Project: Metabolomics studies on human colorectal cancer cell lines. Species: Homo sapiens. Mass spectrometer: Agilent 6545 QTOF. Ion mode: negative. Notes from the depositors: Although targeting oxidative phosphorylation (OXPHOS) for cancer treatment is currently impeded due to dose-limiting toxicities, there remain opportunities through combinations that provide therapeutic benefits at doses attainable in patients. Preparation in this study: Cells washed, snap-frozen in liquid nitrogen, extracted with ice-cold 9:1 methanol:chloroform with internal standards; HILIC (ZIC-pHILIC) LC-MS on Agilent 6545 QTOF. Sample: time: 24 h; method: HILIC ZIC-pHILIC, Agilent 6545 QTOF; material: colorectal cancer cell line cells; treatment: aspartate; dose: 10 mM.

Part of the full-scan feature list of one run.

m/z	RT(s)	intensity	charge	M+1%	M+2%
444.996	503	3.2e3	-	-	-
258.940	503	3.2e3	-	-	-
96.978	503	2.4e3	-	-	-
169.098	503	2.2e3	-	-	-
440.871	504	2.0e3	-	-	-
339.220	505	2.9e3	-	-	-
81.046	505	2.2e3	-	-	-
277.018	506	2.6e3	-	-	-
204.913	506	2.1e3	-	-	-
172.974	506	3.1e3	-	-	-
469.945	507	3.3e3	-	-	-
189.032	507	2.6e3	-	-	-
498.979	508	2.5e3	-	-	-
353.100	510	2.3e3	-	-	-
325.045	511	2.1e3	-	-	-
418.098	512	3.6e3	-	-	-
380.998	512	2.0e3	-	-	-
311.188	513	5.7e3	-	-	-
297.173	514	2.2e3	-	-	-
379.932	514	2.0e3	-	-	-
344.062	515	3.2e3	-	-	-
188.060	516	3.0e3	-	-	-
437.238	516	2.8e3	-	-	-
434.124	517	2.9e3	-	-	-
544.992	517	2.6e3	-	-	-
437.088	518	2.0e3	-	-	-
471.966	518	4.0e3	-	-	-
560.900	520	7.1e3	-	-	-
250.977	520	3.0e3	-	-	-
325.204	521	5.2e3	-	-	-
189.035	521	3.4e3	-	-	-
391.093	521	2.8e3	-	-	-
339.220	522	3.0e3	-	-	-
217.119	522	2.0e3	-	-	-
544.294	522	2.0e3	-	-	-
418.098	524	4.2e3	-	-	-
322.098	526	5.9e3	-	-	-
392.092	526	2.2e3	-	-	-
436.087	526	8.1e3	-	-	-
181.006	526	3.1e3	-	-	-
